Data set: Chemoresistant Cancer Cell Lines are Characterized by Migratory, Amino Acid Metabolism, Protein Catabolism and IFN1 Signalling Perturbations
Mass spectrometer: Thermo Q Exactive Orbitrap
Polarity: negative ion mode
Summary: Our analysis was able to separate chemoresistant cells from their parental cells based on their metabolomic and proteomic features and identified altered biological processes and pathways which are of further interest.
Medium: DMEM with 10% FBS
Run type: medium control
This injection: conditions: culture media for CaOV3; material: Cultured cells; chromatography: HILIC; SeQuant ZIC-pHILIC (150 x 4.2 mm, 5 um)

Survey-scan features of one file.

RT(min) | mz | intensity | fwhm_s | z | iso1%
14.97 | 332.964 | 5.4e5 | 8 | - | -
14.97 | 518.849 | 5.2e5 | 34 | - | -
14.97 | 254.871 | 4.6e5 | 5 | - | -
14.97 | 418.964 | 4.4e5 | 12 | - | -
14.97 | 342.979 | 4.4e5 | 10 | - | -
14.97 | 236.905 | 4.4e5 | 9 | - | -
14.97 | 248.851 | 4.3e5 | 15 | - | -
14.97 | 179.064 | 3.9e5 | 5 | - | -
14.99 | 282.961 | 1.7e6 | 14 | - | -
14.99 | 318.937 | 1.6e6 | 12 | - | -
14.99 | 229.044 | 1.4e6 | 15 | - | -
14.99 | 398.877 | 1.3e6 | 14 | - | -
14.99 | 380.890 | 1.1e6 | 13 | - | -
14.99 | 313.000 | 1.1e6 | 15 | - | -
14.99 | 438.847 | 1.0e6 | 12 | - | -
14.99 | 226.999 | 9.6e5 | 14 | - | -
14.99 | 330.949 | 9.1e5 | 15 | - | -
14.99 | 239.011 | 7.7e5 | 29 | - | -
14.99 | 129.055 | 7.5e5 | 29 | - | -
14.99 | 196.913 | 6.6e5 | 13 | - | -
14.99 | 446.883 | 6.5e5 | 18 | - | -
14.99 | 234.952 | 6.3e5 | 13 | - | -
14.99 | 344.913 | 6.2e5 | 12 | - | -
14.99 | 347.107 | 6.1e5 | 6 | - | -
14.99 | 132.878 | 6.0e5 | 10 | - | -
14.99 | 660.731 | 5.7e5 | 9 | - | -
14.99 | 390.903 | 5.5e5 | 8 | - | -
14.99 | 178.990 | 5.4e5 | 39 | - | -
14.99 | 558.593 | 5.0e5 | 8 | - | -
14.99 | 540.822 | 4.6e5 | 16 | - | -
14.99 | 426.707 | 4.5e5 | 18 | - | -
14.99 | 132.915 | 4.4e5 | 13 | - | -
14.99 | 104.954 | 4.1e5 | 9 | - | -
14.99 | 412.791 | 3.1e5 | 6 | - | -
15.00 | 207.036 | 2.4e6 | 15 | - | -
15.00 | 378.892 | 2.3e6 | 14 | - | -
15.00 | 174.828 | 2.0e6 | 48 | - | -
15.00 | 128.035 | 1.7e6 | 18 | - | -
15.00 | 127.051 | 1.3e6 | 13 | - | -
15.00 | 214.999 | 7.8e5 | 5 | - | -
